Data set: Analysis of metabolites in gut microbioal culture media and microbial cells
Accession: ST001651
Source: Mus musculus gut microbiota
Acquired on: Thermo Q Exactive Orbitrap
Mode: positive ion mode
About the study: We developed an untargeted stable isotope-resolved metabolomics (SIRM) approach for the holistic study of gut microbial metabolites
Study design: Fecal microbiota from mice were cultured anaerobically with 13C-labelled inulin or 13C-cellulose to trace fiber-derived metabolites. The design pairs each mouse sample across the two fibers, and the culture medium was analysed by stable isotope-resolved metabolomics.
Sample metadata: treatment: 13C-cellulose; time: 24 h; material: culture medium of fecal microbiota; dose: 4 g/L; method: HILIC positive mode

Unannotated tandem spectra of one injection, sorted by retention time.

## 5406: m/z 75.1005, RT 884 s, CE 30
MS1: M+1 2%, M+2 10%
top (>50%): [73.085, 75.100]

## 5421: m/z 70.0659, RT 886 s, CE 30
top (>50%): [70.066]
mid (5-20%): [68.050]
low (<5%): [53.003]

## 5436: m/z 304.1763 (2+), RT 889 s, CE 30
top (>50%): [245.128, 304.176]
high (20-50%): [72.081, 212.095, 306.105]
mid (5-20%): [70.066, 214.091, 247.056, 286.176, 287.150]

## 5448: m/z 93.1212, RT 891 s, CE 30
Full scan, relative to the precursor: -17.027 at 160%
top (>50%): [76.095]
mid (5-20%): [75.092]
low (<5%): [74.088, 91.055, 93.121]

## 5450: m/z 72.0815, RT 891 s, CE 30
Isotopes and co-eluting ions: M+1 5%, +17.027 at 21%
top (>50%): [72.081]
low (<5%): [55.055]

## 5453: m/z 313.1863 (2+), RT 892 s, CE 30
top (>50%): [72.082, 74.097, 84.045, 91.055]
high (20-50%): [84.081, 130.050, 147.076, 149.023, 313.186, 351.239]

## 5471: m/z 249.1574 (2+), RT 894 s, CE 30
top (>50%): [84.045, 84.081, 101.071, 130.050, 226.647, 240.644, 249.157, 351.238, 369.249]
high (20-50%): [217.642]

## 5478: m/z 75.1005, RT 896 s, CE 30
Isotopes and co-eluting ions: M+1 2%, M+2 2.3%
top (>50%): [73.085, 75.100]

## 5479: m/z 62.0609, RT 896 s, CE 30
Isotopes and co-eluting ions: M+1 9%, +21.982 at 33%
top (>50%): [60.045, 62.061]
mid (5-20%): [60.056, 60.082]

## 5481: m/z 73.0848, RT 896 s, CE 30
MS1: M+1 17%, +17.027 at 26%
top (>50%): [73.085]
high (20-50%): [55.055]
mid (5-20%): [57.058]

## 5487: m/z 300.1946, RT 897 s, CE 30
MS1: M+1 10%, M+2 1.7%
top (>50%): [212.095]
mid (5-20%): [213.099, 239.113]
low (<5%): [72.081, 84.081, 89.108, 193.108, 214.090, 240.117, 241.118]

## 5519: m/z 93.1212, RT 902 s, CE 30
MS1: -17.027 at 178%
top (>50%): [76.095]
mid (5-20%): [75.092]
low (<5%): [74.088, 91.055]

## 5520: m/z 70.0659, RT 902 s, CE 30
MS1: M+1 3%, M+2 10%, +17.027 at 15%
top (>50%): [70.066]
low (<5%): [68.050]

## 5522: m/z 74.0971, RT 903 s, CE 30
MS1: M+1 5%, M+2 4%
top (>50%): [72.082, 74.097]
low (<5%): [55.055]

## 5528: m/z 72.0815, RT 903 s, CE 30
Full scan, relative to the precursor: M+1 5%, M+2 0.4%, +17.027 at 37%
top (>50%): [72.081]
low (<5%): [55.055, 57.058, 70.066]

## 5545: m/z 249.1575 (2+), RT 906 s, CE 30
top (>50%): [72.081, 84.045, 84.081, 101.071, 119.060, 226.647, 240.644, 249.157, 251.161, 351.239]

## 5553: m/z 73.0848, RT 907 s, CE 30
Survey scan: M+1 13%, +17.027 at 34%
top (>50%): [55.055, 73.085]
mid (5-20%): [57.058]

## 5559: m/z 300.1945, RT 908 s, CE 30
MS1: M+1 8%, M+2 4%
top (>50%): [212.095]
mid (5-20%): [213.099]
low (<5%): [72.081, 89.108, 214.090, 239.113, 241.118]

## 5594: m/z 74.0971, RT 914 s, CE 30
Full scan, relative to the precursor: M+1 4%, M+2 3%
top (>50%): [74.097]
high (20-50%): [72.082]
low (<5%): [55.055]

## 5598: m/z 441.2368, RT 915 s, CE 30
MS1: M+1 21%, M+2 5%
top (>50%): [212.095]
mid (5-20%): [213.099]
low (<5%): [214.090]

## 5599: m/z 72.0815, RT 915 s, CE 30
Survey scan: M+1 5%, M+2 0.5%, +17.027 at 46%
top (>50%): [72.081]
low (<5%): [55.055, 57.058, 70.066]

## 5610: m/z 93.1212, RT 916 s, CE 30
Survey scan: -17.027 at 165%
top (>50%): [76.095]
mid (5-20%): [75.092]
low (<5%): [74.088, 91.055, 93.121]

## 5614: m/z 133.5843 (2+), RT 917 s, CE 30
top (>50%): [86.097]
high (20-50%): [116.098]
mid (5-20%): [55.055, 70.066, 72.081, 73.065, 87.100, 110.072, 116.071, 195.087]

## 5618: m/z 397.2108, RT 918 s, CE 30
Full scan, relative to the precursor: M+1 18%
top (>50%): [212.095]
mid (5-20%): [74.097, 213.099]
low (<5%): [84.081]

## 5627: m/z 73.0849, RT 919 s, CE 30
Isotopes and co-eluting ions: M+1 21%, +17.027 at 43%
top (>50%): [55.055, 73.085]
mid (5-20%): [57.058]

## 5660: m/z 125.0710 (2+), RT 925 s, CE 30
top (>50%): [55.055, 109.076, 123.081, 125.071]
high (20-50%): [110.072, 122.071, 123.055, 123.092, 123.100, 195.088]

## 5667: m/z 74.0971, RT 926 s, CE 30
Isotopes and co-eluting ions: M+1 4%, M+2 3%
top (>50%): [74.097]
high (20-50%): [72.081]
low (<5%): [55.055]

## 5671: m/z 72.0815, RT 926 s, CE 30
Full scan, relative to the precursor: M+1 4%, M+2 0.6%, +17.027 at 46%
top (>50%): [72.081]
low (<5%): [55.055, 57.058, 70.066]

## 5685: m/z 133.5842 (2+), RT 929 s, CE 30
top (>50%): [86.097]
high (20-50%): [116.098]
mid (5-20%): [55.055, 70.066, 72.081, 73.065, 87.100, 110.072, 125.071, 195.087]

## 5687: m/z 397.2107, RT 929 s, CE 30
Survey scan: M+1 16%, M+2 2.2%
top (>50%): [212.095]
mid (5-20%): [213.098]
low (<5%): [74.097, 214.090]

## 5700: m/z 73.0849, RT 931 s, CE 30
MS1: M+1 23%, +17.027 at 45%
top (>50%): [55.055, 73.085]
mid (5-20%): [57.058]

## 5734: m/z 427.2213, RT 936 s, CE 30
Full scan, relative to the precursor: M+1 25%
top (>50%): [212.095]
mid (5-20%): [213.098]
low (<5%): [72.081, 74.097, 89.108, 121.065, 132.011, 185.103, 214.090, 243.145]

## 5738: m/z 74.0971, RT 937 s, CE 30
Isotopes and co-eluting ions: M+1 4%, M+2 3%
top (>50%): [74.097]
high (20-50%): [72.081]
low (<5%): [55.055]

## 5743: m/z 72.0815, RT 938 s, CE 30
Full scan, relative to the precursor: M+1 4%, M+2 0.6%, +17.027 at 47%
top (>50%): [72.081]
low (<5%): [55.055, 57.058, 70.066]

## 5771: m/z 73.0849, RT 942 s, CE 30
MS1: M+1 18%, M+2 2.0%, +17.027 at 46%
top (>50%): [55.055, 73.085]
mid (5-20%): [57.058]

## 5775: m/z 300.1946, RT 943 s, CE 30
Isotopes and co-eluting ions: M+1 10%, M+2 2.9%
top (>50%): [212.095]
mid (5-20%): [213.098]
low (<5%): [72.081, 84.081, 89.108, 214.090]

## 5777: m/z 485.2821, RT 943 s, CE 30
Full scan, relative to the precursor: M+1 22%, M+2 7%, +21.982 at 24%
top (>50%): [243.145]
high (20-50%): [226.118]
mid (5-20%): [209.092, 244.148]
low (<5%): [72.081, 84.081, 129.102, 167.082, 227.122, 265.127]

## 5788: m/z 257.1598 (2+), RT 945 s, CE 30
top (>50%): [84.081, 86.097, 129.102]
high (20-50%): [173.156, 212.095, 223.144, 240.134, 240.170, 257.160, 259.128]

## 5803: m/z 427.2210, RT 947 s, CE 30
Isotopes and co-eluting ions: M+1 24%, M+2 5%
top (>50%): [212.095]
mid (5-20%): [213.099]
low (<5%): [89.108, 214.090]

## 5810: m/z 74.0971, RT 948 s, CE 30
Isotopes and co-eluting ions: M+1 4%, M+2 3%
top (>50%): [74.097]
high (20-50%): [72.081]
low (<5%): [55.055]

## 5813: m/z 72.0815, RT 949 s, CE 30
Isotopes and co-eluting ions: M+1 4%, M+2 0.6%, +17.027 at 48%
top (>50%): [72.081]
mid (5-20%): [55.055]
low (<5%): [57.058, 70.066]

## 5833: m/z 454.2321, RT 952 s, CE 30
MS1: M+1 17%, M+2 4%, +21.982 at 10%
top (>50%): [212.095]
mid (5-20%): [213.098]
low (<5%): [214.091, 238.116]

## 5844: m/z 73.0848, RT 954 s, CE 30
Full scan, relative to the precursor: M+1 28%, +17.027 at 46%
top (>50%): [55.055, 73.085]
mid (5-20%): [57.058]

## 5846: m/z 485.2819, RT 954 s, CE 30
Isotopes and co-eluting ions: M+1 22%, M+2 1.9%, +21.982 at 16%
top (>50%): [243.145]
mid (5-20%): [209.092, 226.118, 244.149]
low (<5%): [129.102, 227.122, 265.127]

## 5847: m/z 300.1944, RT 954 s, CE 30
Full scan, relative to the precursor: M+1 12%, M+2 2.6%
top (>50%): [212.095]
mid (5-20%): [213.099]
low (<5%): [72.081, 84.081, 89.108, 211.108, 214.091, 239.114]

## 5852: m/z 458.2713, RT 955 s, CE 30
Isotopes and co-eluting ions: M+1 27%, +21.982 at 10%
top (>50%): [243.145]
high (20-50%): [226.118]
mid (5-20%): [209.092, 214.091, 216.134, 244.149]
low (<5%): [74.097, 129.102, 212.095, 238.116]

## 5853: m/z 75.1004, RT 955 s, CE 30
top (>50%): [75.100]
high (20-50%): [73.085]

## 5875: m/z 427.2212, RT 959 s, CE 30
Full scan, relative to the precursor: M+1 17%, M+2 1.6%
top (>50%): [212.095]
mid (5-20%): [213.098]
low (<5%): [214.090]

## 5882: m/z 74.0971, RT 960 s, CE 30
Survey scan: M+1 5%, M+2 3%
top (>50%): [74.097]
high (20-50%): [72.081]
low (<5%): [55.055]

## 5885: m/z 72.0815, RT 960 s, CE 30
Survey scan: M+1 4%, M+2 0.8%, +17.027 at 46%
top (>50%): [72.081]
mid (5-20%): [55.055]
low (<5%): [57.058, 70.066]

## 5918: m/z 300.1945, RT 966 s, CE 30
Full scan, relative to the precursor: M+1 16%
top (>50%): [212.095]
mid (5-20%): [213.098]
low (<5%): [72.082, 84.081, 89.108, 211.107, 214.090, 229.118]

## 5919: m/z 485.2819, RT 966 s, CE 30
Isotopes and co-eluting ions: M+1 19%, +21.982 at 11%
top (>50%): [243.145]
mid (5-20%): [209.092, 226.118, 244.148]
low (<5%): [129.102, 210.095, 227.122, 265.127]

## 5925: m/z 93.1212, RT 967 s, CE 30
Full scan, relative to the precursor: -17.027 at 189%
top (>50%): [76.095]
mid (5-20%): [75.091]
low (<5%): [74.088, 91.055, 93.121]

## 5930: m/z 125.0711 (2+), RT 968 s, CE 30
top (>50%): [109.076, 123.081, 125.071]
high (20-50%): [55.055, 100.025, 123.055, 123.092, 123.100]
mid (5-20%): [96.045, 110.072]

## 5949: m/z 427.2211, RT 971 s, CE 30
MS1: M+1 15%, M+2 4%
top (>50%): [212.095]
mid (5-20%): [213.099]
low (<5%): [72.081, 89.108]

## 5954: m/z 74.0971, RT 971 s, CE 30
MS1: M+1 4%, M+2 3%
top (>50%): [74.097]
high (20-50%): [72.081]
low (<5%): [55.055]

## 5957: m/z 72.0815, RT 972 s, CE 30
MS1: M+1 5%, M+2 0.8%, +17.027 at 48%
top (>50%): [72.081]
low (<5%): [55.055, 57.058, 70.066]

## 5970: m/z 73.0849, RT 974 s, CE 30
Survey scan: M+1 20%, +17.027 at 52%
top (>50%): [55.055, 73.085]
mid (5-20%): [57.058]

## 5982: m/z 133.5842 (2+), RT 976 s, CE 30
top (>50%): [86.097]
high (20-50%): [55.055, 116.098, 195.087]
mid (5-20%): [72.081, 73.065, 87.100, 110.071, 125.071, 167.093]

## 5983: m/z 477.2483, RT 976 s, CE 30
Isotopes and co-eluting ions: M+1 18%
top (>50%): [212.095]
mid (5-20%): [213.099]
low (<5%): [234.077, 266.161]

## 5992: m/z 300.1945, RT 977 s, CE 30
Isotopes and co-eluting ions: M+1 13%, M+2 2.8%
top (>50%): [212.095]
mid (5-20%): [213.099]
low (<5%): [53.023, 72.082, 84.081, 89.108, 214.091]

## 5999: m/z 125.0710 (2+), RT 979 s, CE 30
top (>50%): [55.055, 110.072, 123.055, 123.081, 195.087]
high (20-50%): [82.053, 109.076, 122.071, 125.071, 167.093]

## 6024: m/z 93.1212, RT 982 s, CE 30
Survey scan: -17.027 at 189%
top (>50%): [76.095]
mid (5-20%): [75.091]
low (<5%): [74.088, 91.055, 93.121]

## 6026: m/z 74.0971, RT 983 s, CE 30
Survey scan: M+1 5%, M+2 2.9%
top (>50%): [74.097]
high (20-50%): [72.081]
low (<5%): [55.055]

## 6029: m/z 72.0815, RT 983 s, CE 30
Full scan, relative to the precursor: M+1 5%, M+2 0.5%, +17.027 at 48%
top (>50%): [72.081]
low (<5%): [55.055, 57.058, 70.066]

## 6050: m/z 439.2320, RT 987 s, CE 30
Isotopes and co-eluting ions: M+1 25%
top (>50%): [212.095, 228.145]
mid (5-20%): [229.149]
low (<5%): [169.097, 211.119, 213.098]

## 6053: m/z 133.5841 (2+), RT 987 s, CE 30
top (>50%): [86.097]
high (20-50%): [55.055, 125.071, 195.087]
mid (5-20%): [72.081, 73.065, 83.043, 110.071, 116.098, 167.092]

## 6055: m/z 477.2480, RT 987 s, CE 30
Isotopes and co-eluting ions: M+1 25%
top (>50%): [212.095]
mid (5-20%): [213.098]
low (<5%): [214.090, 266.161]

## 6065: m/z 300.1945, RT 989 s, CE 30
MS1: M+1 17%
top (>50%): [212.095]
mid (5-20%): [213.098]
low (<5%): [72.081, 84.081, 89.108, 129.102, 214.091, 283.176]

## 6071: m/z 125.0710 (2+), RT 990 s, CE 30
top (>50%): [123.055]
high (20-50%): [55.055, 109.076, 110.072, 122.071, 123.081, 125.071, 195.088]
mid (5-20%): [96.045, 167.093]

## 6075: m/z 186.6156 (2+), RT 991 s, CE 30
top (>50%): [72.082, 84.081, 113.108, 129.139, 188.176]
high (20-50%): [100.076, 141.139, 169.097, 171.149, 185.092]

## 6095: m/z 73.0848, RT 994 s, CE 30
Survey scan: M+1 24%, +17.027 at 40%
top (>50%): [55.055, 73.085]
mid (5-20%): [57.058]

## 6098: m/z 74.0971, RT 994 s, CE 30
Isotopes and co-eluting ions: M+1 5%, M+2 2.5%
top (>50%): [74.097]
high (20-50%): [72.081]
low (<5%): [55.055]

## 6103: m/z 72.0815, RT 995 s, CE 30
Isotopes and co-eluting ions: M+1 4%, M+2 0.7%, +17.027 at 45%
top (>50%): [72.081]
low (<5%): [55.055, 57.058, 70.066]

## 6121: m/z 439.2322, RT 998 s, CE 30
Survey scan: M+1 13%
top (>50%): [212.095, 228.145]
mid (5-20%): [229.149]
low (<5%): [169.097, 211.119, 213.098]

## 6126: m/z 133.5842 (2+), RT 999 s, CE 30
top (>50%): [86.097]
mid (5-20%): [55.055, 72.081, 73.065, 87.100, 110.072, 115.087, 116.098, 125.071, 195.088]

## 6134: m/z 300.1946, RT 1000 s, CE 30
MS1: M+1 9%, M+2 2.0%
top (>50%): [212.095]
mid (5-20%): [213.099]
low (<5%): [72.082, 89.108, 129.102, 214.091]

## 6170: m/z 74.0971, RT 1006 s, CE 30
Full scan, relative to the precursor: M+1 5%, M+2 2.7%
top (>50%): [74.097]
high (20-50%): [72.081]
low (<5%): [55.055]

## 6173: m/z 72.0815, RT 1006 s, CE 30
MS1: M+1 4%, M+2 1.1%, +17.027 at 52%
top (>50%): [72.081]
low (<5%): [55.055, 57.058, 70.066]

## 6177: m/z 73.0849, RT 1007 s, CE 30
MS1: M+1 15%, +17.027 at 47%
top (>50%): [55.055, 73.085]
mid (5-20%): [57.058]

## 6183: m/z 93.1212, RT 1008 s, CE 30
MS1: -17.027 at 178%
top (>50%): [76.095]
mid (5-20%): [75.092]
low (<5%): [74.088, 91.055]

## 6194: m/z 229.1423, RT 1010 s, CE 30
top (>50%): [169.097]
mid (5-20%): [60.056, 141.102, 170.100, 211.119]
low (<5%): [98.060, 140.118, 168.113, 186.124, 212.122]

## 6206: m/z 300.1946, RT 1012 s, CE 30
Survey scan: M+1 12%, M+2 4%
top (>50%): [212.095]
mid (5-20%): [213.098]
low (<5%): [72.081, 89.108, 214.090]

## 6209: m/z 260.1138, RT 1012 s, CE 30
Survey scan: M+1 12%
top (>50%): [123.055, 258.156]
high (20-50%): [199.107, 214.129]
mid (5-20%): [124.059, 125.062, 155.081, 197.103, 200.111, 241.129]

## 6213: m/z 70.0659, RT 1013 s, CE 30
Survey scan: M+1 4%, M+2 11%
top (>50%): [70.066]
mid (5-20%): [68.050]

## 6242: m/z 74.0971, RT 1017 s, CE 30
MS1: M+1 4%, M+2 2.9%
top (>50%): [74.097]
high (20-50%): [72.081]
low (<5%): [55.055]

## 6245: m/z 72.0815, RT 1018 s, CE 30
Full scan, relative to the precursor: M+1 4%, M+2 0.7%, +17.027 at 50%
top (>50%): [72.081]
low (<5%): [55.055, 57.058, 70.066]

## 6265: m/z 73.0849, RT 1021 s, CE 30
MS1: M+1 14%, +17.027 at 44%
top (>50%): [55.055, 73.085]
mid (5-20%): [57.058]

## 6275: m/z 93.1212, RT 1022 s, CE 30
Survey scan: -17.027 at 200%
top (>50%): [76.095]
mid (5-20%): [75.092]
low (<5%): [74.088, 91.055]

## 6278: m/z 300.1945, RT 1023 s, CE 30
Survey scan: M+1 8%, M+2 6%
top (>50%): [212.095]
mid (5-20%): [213.099]
low (<5%): [72.081, 89.108, 214.090]

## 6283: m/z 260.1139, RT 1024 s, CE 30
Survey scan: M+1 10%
top (>50%): [123.055, 199.107, 258.156]
high (20-50%): [155.081, 214.130]
mid (5-20%): [125.062, 126.065, 197.103, 200.111, 241.129]

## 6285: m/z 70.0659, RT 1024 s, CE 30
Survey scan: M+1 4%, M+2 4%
top (>50%): [70.066]
low (<5%): [68.050]

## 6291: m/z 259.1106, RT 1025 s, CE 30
top (>50%): [123.055, 199.107, 214.130]
high (20-50%): [155.081, 197.103, 241.129]
mid (5-20%): [181.097, 198.123, 200.111, 240.145]

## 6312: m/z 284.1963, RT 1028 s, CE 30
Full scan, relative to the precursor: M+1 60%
top (>50%): [209.092, 226.118, 251.113, 268.140]
high (20-50%): [208.108, 225.134]
mid (5-20%): [115.087, 181.097, 267.156]
low (<5%): [252.117]

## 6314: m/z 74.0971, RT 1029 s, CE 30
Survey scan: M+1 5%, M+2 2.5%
top (>50%): [74.097]
high (20-50%): [72.081]
low (<5%): [55.055]

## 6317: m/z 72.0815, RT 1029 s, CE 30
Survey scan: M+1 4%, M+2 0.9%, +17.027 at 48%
top (>50%): [72.081]
mid (5-20%): [55.055]
low (<5%): [57.058, 70.066]

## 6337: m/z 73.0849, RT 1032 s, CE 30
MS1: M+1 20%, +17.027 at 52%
top (>50%): [55.055, 73.085]
mid (5-20%): [57.058]

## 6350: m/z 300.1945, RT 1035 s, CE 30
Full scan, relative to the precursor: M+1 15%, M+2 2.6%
top (>50%): [212.095]
mid (5-20%): [213.099]
low (<5%): [58.066, 72.082, 89.108, 214.091]

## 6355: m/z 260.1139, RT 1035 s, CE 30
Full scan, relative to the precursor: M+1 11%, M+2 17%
top (>50%): [199.108, 258.156]
high (20-50%): [123.055, 214.130]
mid (5-20%): [124.059, 155.081, 197.103, 200.111, 215.134, 241.129]

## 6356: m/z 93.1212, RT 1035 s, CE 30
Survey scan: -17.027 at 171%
top (>50%): [76.095]
mid (5-20%): [75.092]
low (<5%): [74.088, 91.055, 93.121]
